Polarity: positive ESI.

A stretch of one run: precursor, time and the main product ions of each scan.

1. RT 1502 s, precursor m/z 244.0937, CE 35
210.0410 / 100 | 169.0862 / 69 | 83.0863 / 67 | 97.1014 / 54 | 237.1176 / 54 | 121.1017 / 52 | 124.0428 / 52 | 53.9430 / 38

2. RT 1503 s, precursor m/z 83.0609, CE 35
83.0610 / 100

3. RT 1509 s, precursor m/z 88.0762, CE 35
88.0762 / 100 | 70.0658 / 17

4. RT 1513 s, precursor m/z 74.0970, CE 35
74.0971 / 100 | 57.0706 / 1

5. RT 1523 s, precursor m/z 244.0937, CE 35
210.0414 / 100 | 169.0865 / 81 | 226.1792 / 67 | 151.8275 / 55 | 172.1131 / 49 | 90.1173 / 46

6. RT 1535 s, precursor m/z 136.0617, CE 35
136.0618 / 100 | 95.0608 / 70 | 126.8670 / 1

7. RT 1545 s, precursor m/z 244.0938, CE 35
210.0413 / 100 | 169.0863 / 95 | 226.1801 / 75 | 180.1760 / 68 | 228.9494 / 61 | 216.1379 / 60 | 130.1041 / 54

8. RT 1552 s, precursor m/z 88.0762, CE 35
88.0762 / 100 | 70.0658 / 17

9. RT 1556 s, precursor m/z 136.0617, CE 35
136.0619 / 100 | 95.0608 / 68 | 91.0546 / 3 | 125.9598 / 2

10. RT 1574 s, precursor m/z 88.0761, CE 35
88.0762 / 100 | 70.0658 / 17

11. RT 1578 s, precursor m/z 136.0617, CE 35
136.0618 / 100 | 95.0608 / 65 | 91.0548 / 2 | 70.9832 / 1

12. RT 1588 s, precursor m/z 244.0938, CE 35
226.1805 / 100 | 216.1388 / 90 | 210.0409 / 89 | 121.8317 / 68 | 143.8943 / 64 | 81.0709 / 63

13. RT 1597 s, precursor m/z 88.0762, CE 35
88.0763 / 100 | 70.0658 / 18

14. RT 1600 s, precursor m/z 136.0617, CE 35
136.0618 / 100 | 95.0609 / 75 | 91.0549 / 3 | 123.0592 / 1

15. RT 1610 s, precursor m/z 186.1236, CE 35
186.1241 / 100 | 121.9666 / 4 | 144.9820 / 1 | 123.1173 / 1 | 67.0548 / 1 | 63.0102 / 1

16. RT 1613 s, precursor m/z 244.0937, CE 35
163.1480 / 100 | 169.0857 / 90 | 216.1385 / 87 | 176.8341 / 82 | 131.0851 / 79 | 122.9142 / 76

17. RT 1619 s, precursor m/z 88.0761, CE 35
88.0762 / 100 | 70.0658 / 17

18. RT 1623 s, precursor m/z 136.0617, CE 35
136.0618 / 100 | 95.0608 / 70 | 91.0546 / 4 | 95.0181 / 1

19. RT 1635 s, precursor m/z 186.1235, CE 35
186.1241 / 100 | 121.9666 / 2 | 81.0704 / 1 | 123.1168 / 1 | 140.1186 / 1 | 144.9827 / 1 | 151.0760 / 1 | 123.0811 / 1

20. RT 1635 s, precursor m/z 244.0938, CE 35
210.0421 / 100 | 142.3376 / 57 | 58.2986 / 55 | 77.3787 / 55 | 54.1440 / 53 | 90.8217 / 50 | 69.3879 / 49 | 63.6428 / 49 | 76.0972 / 46 | 56.3164 / 44 | 51.9481 / 41

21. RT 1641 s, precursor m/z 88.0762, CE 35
88.0762 / 100 | 70.0658 / 17

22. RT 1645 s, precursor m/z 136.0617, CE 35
136.0618 / 100 | 95.0608 / 71 | 91.0545 / 3 | 52.8982 / 1

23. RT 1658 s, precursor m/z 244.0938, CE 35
210.0405 / 100 | 226.1788 / 87 | 169.0854 / 66 | 198.1844 / 63

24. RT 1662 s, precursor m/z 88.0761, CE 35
88.0762 / 100 | 70.0658 / 17

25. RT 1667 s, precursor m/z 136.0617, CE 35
136.0619 / 100 | 95.0608 / 67 | 91.0546 / 3 | 121.0891 / 1

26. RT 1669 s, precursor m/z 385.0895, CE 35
368.0640 / 100 | 350.0554 / 89 | 193.1342 / 88 | 340.0705 / 84 | 351.0379 / 66 | 269.8773 / 64 | 269.2634 / 61 | 346.8595 / 57 | 325.0604 / 53 | 184.9902 / 51 | 236.9613 / 51 | 171.8412 / 48 | 64.9350 / 44
